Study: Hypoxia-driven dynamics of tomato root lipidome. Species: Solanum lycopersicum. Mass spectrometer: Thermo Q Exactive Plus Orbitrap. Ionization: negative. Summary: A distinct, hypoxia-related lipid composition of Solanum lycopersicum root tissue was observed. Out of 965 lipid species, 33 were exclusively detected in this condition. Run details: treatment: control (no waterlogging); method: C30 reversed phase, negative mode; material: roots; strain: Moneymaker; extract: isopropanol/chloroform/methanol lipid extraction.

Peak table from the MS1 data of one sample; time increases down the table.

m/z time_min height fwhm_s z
115.9150 9.77 1.8e5 43 -
762.4717 9.77 1.7e5 8 1
176.9125 9.77 1.5e5 19 -
806.1966 9.77 1.2e5 10 1
116.9691 9.77 8.1e4 32 -
112.9801 9.79 1.7e5 19 -
144.9163 9.79 9.8e4 32 -
655.4795 9.79 7.2e4 13 -
112.9977 9.79 6.3e4 21 -
796.5140 9.82 2.0e5 17 1
429.2947 9.82 2.0e5 13 1
101.9227 9.82 1.8e5 53 -
158.9678 9.82 1.7e5 43 -
728.4876 9.82 1.2e5 18 1
162.0187 9.82 1.0e5 50 -
683.4744 9.84 3.7e5 14 1
115.9155 9.84 1.9e5 51 -
115.9604 9.84 1.9e5 17 -
159.0405 9.84 1.5e5 24 -
130.9278 9.87 4.4e5 29 -
619.4220 9.87 4.1e5 16 1
128.9273 9.87 1.6e5 105 -
158.9812 9.87 1.6e5 35 -
112.9807 9.87 1.6e5 28 -
116.9238 9.87 1.4e5 22 -
115.9251 9.87 8.0e4 25 -
117.9238 9.90 2.4e5 78 -
115.9158 9.90 1.8e5 11 -
158.9089 9.90 1.6e5 13 -
720.4615 9.90 6.4e4 13 -
115.9237 9.92 1.9e5 73 -
132.9275 9.92 6.1e4 32 -
115.9592 9.95 2.0e5 14 -
160.9901 9.95 1.3e5 210 -
871.1851 9.95 9.7e4 8 1
112.9977 9.95 5.9e4 13 -
803.1974 9.98 4.3e5 8 1
119.9230 9.98 1.6e5 13 -
158.9817 9.98 1.6e5 18 -
160.9345 9.98 1.5e5 56 -
239.0594 9.98 1.1e5 6 -
144.9283 9.98 1.0e5 21 -
955.5636 9.98 8.3e4 14 1
115.8793 10.00 1.9e5 16 -
158.8922 10.03 6.5e4 19 -
633.4379 10.06 1.6e5 11 1
112.9461 10.06 1.4e5 19 -
160.8917 10.06 1.2e5 126 -
180.9726 10.06 1.2e5 26 -
144.9794 10.06 7.4e4 11 -
248.9604 10.06 6.0e4 16 -
477.3954 10.08 1.1e5 11 1
112.9801 10.11 1.7e5 22 -
551.1990 10.11 6.3e4 35 -
638.4407 10.14 2.0e5 16 1
708.4618 10.14 1.2e5 11 1
597.1890 10.16 1.3e5 20 1
669.4957 10.19 1.5e5 13 1
115.8797 10.19 8.1e4 9 -
839.4987 10.22 3.5e5 17 1
146.9210 10.24 2.9e5 59 -
830.4908 10.24 8.7e4 7 -
697.4902 10.25 5.3e5 15 1
817.4881 10.25 3.1e5 9 1
127.0389 10.27 8.3e4 52 -
130.9277 10.29 2.8e5 6 -
112.9977 10.29 6.3e4 8 -
109.0664 10.31 2.4e5 15 -
608.3939 10.31 2.4e5 10 1
109.1779 10.31 1.3e5 14 -
728.5326 10.31 1.1e5 7 1
109.0643 10.31 5.9e4 15 -
115.9150 10.34 1.6e5 37 -
115.9159 10.34 1.3e5 12 -
158.9093 10.34 1.3e5 11 -
116.9228 10.34 9.0e4 8 -
691.4349 10.37 2.0e5 25 1
115.8795 10.37 1.4e5 21 -
112.9462 10.37 1.4e5 49 -
829.4877 10.39 1.1e5 10 -
838.4339 10.39 1.0e5 11 1
116.8868 10.39 8.9e4 59 -
114.9328 10.42 5.9e5 17 -
791.4953 10.42 1.5e5 14 -
218.8776 10.42 1.4e5 18 -
780.4830 10.42 1.3e5 8 1
158.9812 10.42 1.3e5 28 -
242.9057 10.42 1.1e5 11 -
186.8873 10.42 6.7e4 11 -
112.9977 10.42 6.2e4 51 -
212.8491 10.42 6.0e4 11 -
259.9008 10.45 5.9e5 50 -
621.4377 10.45 4.6e5 16 1
222.8779 10.45 3.9e5 14 -
136.8905 10.45 3.6e5 50 -
256.9064 10.45 2.8e5 48 -
806.4984 10.45 2.8e5 16 1
220.8771 10.45 2.6e5 22 -
219.8783 10.45 2.5e5 16 -
336.8558 10.45 2.5e5 50 -
216.8792 10.45 2.2e5 16 -
333.8560 10.45 1.9e5 50 -
334.8547 10.45 1.7e5 11 -
221.8784 10.45 1.6e5 14 -
224.8799 10.45 1.5e5 18 -
190.8877 10.45 1.5e5 22 -
157.9000 10.45 1.5e5 50 -
330.8571 10.45 1.3e5 13 -
335.8563 10.45 1.2e5 13 -
188.8870 10.45 1.2e5 11 -
187.8881 10.45 1.1e5 16 -
338.8578 10.45 9.7e4 50 -
332.8554 10.45 9.3e4 14 -
192.8898 10.45 8.9e4 10 -
161.8931 10.45 7.1e4 16 -
189.8883 10.45 7.0e4 17 -
116.9690 10.45 6.1e4 13 -
113.0238 10.50 1.3e5 10 -
545.3571 10.53 1.1e5 10 -
792.4991 10.53 1.0e5 11 -
158.9676 10.55 1.6e5 58 -
114.9886 10.55 1.3e5 46 -
810.5299 10.58 3.3e5 14 1
158.9811 10.58 1.5e5 34 -
112.9801 10.58 1.5e5 22 -
159.0393 10.58 1.4e5 51 -
591.4305 10.61 4.3e5 8 1
643.1791 10.61 2.9e5 19 1
597.1891 10.61 1.4e5 21 1
725.5204 10.61 7.9e4 6 -
629.1270 10.61 7.7e4 46 -
159.9818 10.61 6.3e4 58 -
789.5165 10.63 2.3e5 10 1
437.2061 10.63 1.0e5 13 1
843.5031 10.63 9.5e4 10 1
401.3274 10.63 8.1e4 8 -
883.4065 10.63 7.6e4 11 -
772.5138 10.69 5.5e5 13 1
130.9278 10.69 4.1e5 24 -
116.9238 10.69 1.2e5 18 -
784.5137 10.69 1.2e5 10 1
115.9405 10.69 9.4e4 45 -
144.9278 10.69 8.2e4 51 -
711.5058 10.69 7.8e4 14 -
583.1366 10.69 7.0e4 24 -
729.4718 10.71 1.9e5 24 1
127.0388 10.71 8.3e4 16 -
113.9876 10.74 5.7e5 131 -
100.9246 10.74 5.3e5 18 -
201.8585 10.74 3.3e5 48 -
112.9448 10.74 1.8e5 19 -
115.8783 10.74 1.7e5 21 -
162.8925 10.74 1.4e5 92 -
805.4867 10.74 1.2e5 11 -
115.9610 10.74 9.1e4 14 -
144.8650 10.74 8.9e4 38 -
112.9895 10.74 8.0e4 58 -
146.9303 10.74 6.9e4 30 -
332.8269 10.74 6.6e4 24 -
200.8509 10.77 1.6e5 35 -
559.4023 10.77 7.9e4 8 -
307.9043 10.77 6.6e4 37 -
132.9275 10.77 6.2e4 34 -
213.9103 10.79 2.5e5 53 1
738.4747 10.79 6.0e4 6 -
199.8504 10.82 5.8e5 48 -
122.0235 10.82 1.0e5 240 -
303.8987 10.85 4.4e5 48 -
618.4776 10.85 2.5e5 18 1
244.8486 10.85 8.3e4 32 -
111.0074 10.85 6.2e4 37 -
294.9504 10.85 6.0e4 11 -
100.9246 10.87 5.3e5 8 -
417.8760 10.87 2.7e5 29 -
778.5036 10.87 2.6e5 14 1
342.8552 10.87 1.8e5 43 -
101.9400 10.87 1.6e5 57 -
555.4270 10.87 1.0e5 11 1
228.9055 10.87 1.0e5 53 -
202.8568 10.87 9.7e4 30 -
144.9283 10.87 9.1e4 29 -
228.8535 10.87 8.1e4 32 -
824.5452 10.90 1.7e5 16 1
119.9230 10.90 1.4e5 38 -
210.9159 10.90 1.3e5 50 -
257.9085 10.90 1.2e5 46 -
341.8575 10.93 1.5e5 45 -
304.8986 10.93 1.2e5 30 -
116.9678 10.93 1.0e5 54 -
343.8530 10.93 6.2e4 32 -
115.9598 10.95 1.9e5 38 1
112.9804 10.95 1.8e5 48 -
101.9228 10.95 1.7e5 56 -
158.9815 10.95 1.6e5 30 -
274.8960 10.95 1.5e5 32 -
418.8763 10.95 1.1e5 32 1
197.8560 10.95 7.7e4 37 -
118.9256 10.98 4.4e5 16 -
722.4773 10.98 4.1e5 13 1
160.9174 10.98 2.6e5 54 -
752.5241 10.98 2.5e5 13 1
117.9238 10.98 2.4e5 11 -
128.9273 10.98 1.5e5 54 -
118.9315 10.98 1.5e5 56 -
116.9238 10.98 1.3e5 21 -
116.8856 10.98 9.5e4 18 -
144.9587 10.98 9.2e4 56 -
193.9308 10.98 6.4e4 143 -
130.9278 11.01 4.3e5 21 -
921.5992 11.01 2.1e5 18 -
115.9609 11.01 1.3e5 8 -
158.9111 11.01 1.2e5 35 -
176.9124 11.01 1.2e5 13 -
159.0410 11.01 1.1e5 6 -
158.9689 11.01 1.0e5 21 -
567.3903 11.01 8.1e4 18 -
523.3640 11.01 7.5e4 13 -
144.8670 11.01 6.8e4 27 -
198.8638 11.03 1.5e5 50 -
135.8937 11.03 1.2e5 50 -
148.9380 11.03 1.2e5 159 -
115.9160 11.03 1.1e5 15 -
144.9173 11.03 7.6e4 11 -
100.9246 11.06 5.6e5 11 -
226.9782 11.06 3.6e5 32 -
717.4718 11.06 3.0e5 13 1
793.5115 11.06 1.7e5 14 -
957.5790 11.06 1.7e5 14 1
144.9790 11.06 9.2e4 50 -
214.9089 11.06 8.4e4 35 -
260.8991 11.09 1.8e5 32 -
115.9154 11.09 1.8e5 45 -
158.9836 11.09 7.6e4 26 -
564.4037 11.09 6.7e4 16 1
164.8946 11.09 6.4e4 63 -
684.4615 11.11 4.7e5 14 1
744.5276 11.11 2.8e5 16 1
841.5137 11.11 2.2e5 16 1
117.9237 11.11 2.0e5 10 -
526.4480 11.11 1.4e5 13 1
134.9265 11.11 1.2e5 54 -
696.4612 11.11 1.0e5 8 -
144.9163 11.11 1.0e5 48 -
411.2211 11.11 9.9e4 11 -
456.2189 11.11 9.3e4 11 1
261.9142 11.11 8.6e4 48 -
115.9249 11.11 7.9e4 58 -
146.9380 11.11 7.7e4 40 -
640.4256 11.11 6.1e4 11 -
794.4974 11.14 2.2e5 10 1
160.9345 11.14 1.4e5 45 -
652.4564 11.17 5.4e5 14 1
920.5960 11.17 4.8e5 18 -
623.4529 11.17 9.0e4 13 1
922.6015 11.17 8.4e4 16 -
551.1991 11.17 6.7e4 24 -
776.5538 11.19 2.5e5 12 1
819.5033 11.19 2.4e5 8 1
112.9804 11.19 1.3e5 24 -
725.5213 11.19 7.0e4 14 -
787.5332 11.22 4.2e5 16 -
146.9224 11.22 3.6e5 78 -
881.2139 11.22 1.6e5 8 -
741.4722 11.22 1.1e5 15 1
313.0788 11.22 1.1e5 7 -
824.6277 11.26 1.1e5 5 -
714.5086 11.32 6.2e4 15 -
788.5358 11.34 1.2e5 16 -
974.4748 11.34 7.1e4 15 -
973.4749 11.38 1.1e5 15 -
764.5263 11.40 1.5e5 4 1
313.0786 11.41 1.0e5 7 -
239.0594 11.42 2.3e5 6 -
636.4250 11.42 8.8e4 10 1
882.2134 11.42 8.7e4 5 1
223.0280 11.42 6.8e4 7 -
933.5044 11.45 4.5e5 6 1
887.5140 11.45 3.0e5 14 1
113.9249 11.47 4.4e5 6 -
945.5797 11.47 7.0e4 7 1
112.9806 11.48 6.5e4 5 -
113.0230 11.51 2.1e5 11 -
789.5158 11.51 1.8e5 7 1
798.5297 11.54 2.0e5 7 1
739.4559 11.54 9.6e4 13 1
908.4389 11.54 8.3e4 5 -
113.0234 11.56 2.3e5 11 -
158.9672 11.56 1.1e5 21 -
158.9107 11.56 9.3e4 10 -
160.9345 11.56 7.1e4 17 -
116.9230 11.56 6.4e4 19 -
200.8583 11.59 6.0e5 11 -
303.8987 11.59 1.8e5 10 1
782.4982 11.59 1.8e5 10 1
112.9801 11.59 1.8e5 10 -
226.9782 11.59 1.7e5 10 -
112.9875 11.59 1.6e5 14 -
201.8585 11.59 1.4e5 11 -
112.9460 11.59 1.4e5 10 -
256.9063 11.59 1.3e5 16 -
115.9149 11.59 1.2e5 14 -
159.0389 11.59 1.1e5 12 -
158.9799 11.59 9.1e4 11 -
655.4347 11.59 7.7e4 15 1
330.8573 11.59 7.3e4 11 -
116.9680 11.59 6.7e4 13 -
112.9895 11.59 6.3e4 21 -
228.9055 11.59 6.1e4 11 -
259.9008 11.62 2.4e5 11 -
199.8504 11.62 2.4e5 10 -
131.9144 11.62 2.1e5 43 -
115.9594 11.62 1.2e5 14 -
158.9814 11.62 1.2e5 19 -
213.9103 11.62 1.1e5 16 -
336.8558 11.62 9.7e4 11 -
341.8575 11.62 7.3e4 13 -
334.8551 11.62 7.3e4 13 -
629.1269 11.62 7.1e4 10 -
210.9160 11.62 6.9e4 14 -
333.8564 11.62 6.9e4 10 -
754.5024 11.62 6.4e4 8 -
417.8758 11.62 6.3e4 10 -
819.5002 11.64 4.7e5 8 1
812.5454 11.64 3.7e5 16 1
643.1789 11.64 2.3e5 16 1
765.5161 11.64 1.6e5 13 1
112.9450 11.64 1.4e5 24 -
342.8551 11.64 9.6e4 14 -
437.2059 11.64 7.9e4 14 -
740.5264 11.64 7.2e4 13 1
838.5245 11.64 7.2e4 11 1
116.8858 11.64 6.8e4 28 -
158.9687 11.67 9.7e4 8 -
714.5087 11.67 6.8e4 16 1
837.4208 11.72 7.9e4 13 -
561.4197 11.72 7.3e4 16 1
791.5320 11.75 2.3e5 15 1
369.3376 11.77 3.4e5 13 1
886.4235 11.77 7.3e4 16 1
698.4772 11.82 6.4e5 16 1
146.9221 11.82 3.2e5 26 -
383.2594 11.84 3.0e5 52 1
836.4176 11.84 1.2e5 15 -
884.4233 11.84 7.9e4 15 -
885.4224 11.86 1.4e5 16 -
115.9149 11.86 9.6e4 24 -
769.5033 11.89 4.9e5 13 1
113.0229 11.89 1.6e5 15 -
774.5297 11.92 5.9e5 14 1
133.9224 11.92 5.9e5 8 -
829.5139 11.92 1.3e5 13 1
740.4872 11.94 6.0e5 11 1
843.4126 11.94 1.2e5 13 1
866.4285 11.94 8.9e4 12 -
710.4771 11.97 1.4e5 32 1
294.1795 11.97 8.6e4 28 -
142.9279 11.99 5.2e5 35 -
117.9238 11.99 1.9e5 13 -
158.9809 11.99 1.9e5 28 -
158.9099 11.99 1.6e5 14 -
115.9150 11.99 1.4e5 17 -
134.9265 11.99 1.0e5 38 -
157.9834 11.99 6.4e4 35 -
114.9327 12.02 6.1e5 11 -
100.9245 12.02 4.6e5 35 -
780.5193 12.02 3.1e5 11 1
130.9277 12.05 3.7e5 18 -
340.2365 12.05 2.8e5 50 1
754.5028 12.05 1.5e5 9 1
144.9586 12.05 9.9e4 32 -
115.8786 12.07 1.4e5 14 -
115.9228 12.07 1.3e5 35 -
725.5226 12.07 8.3e4 11 -
858.4682 12.10 4.0e5 17 1
748.5144 12.10 2.8e5 17 1
815.4615 12.10 1.3e5 16 1
812.4616 12.10 1.1e5 8 1
832.4702 12.10 7.4e4 14 1
830.4740 12.10 7.1e4 16 -
758.4852 12.10 7.0e4 11 -
870.5261 12.13 2.7e5 17 1
112.9978 12.13 6.4e4 16 -
158.9690 12.15 2.0e5 33 -
731.4877 12.15 1.8e5 30 1
159.0393 12.15 1.7e5 11 1
848.4401 12.15 8.4e4 16 -
158.9833 12.15 8.0e4 30 -
130.9277 12.18 3.9e5 13 -
116.9230 12.18 7.5e4 33 -
158.9676 12.20 1.9e5 35 -
118.9351 12.20 1.9e5 35 -
115.9153 12.20 1.7e5 32 -
597.1890 12.20 1.6e5 32 1
483.1958 12.20 1.2e5 22 1
127.0388 12.20 1.0e5 112 -
583.1368 12.20 7.3e4 22 1
160.9174 12.23 2.7e5 30 -
134.9206 12.23 2.6e5 35 -
128.9273 12.23 1.9e5 32 -
101.9227 12.23 1.6e5 35 -
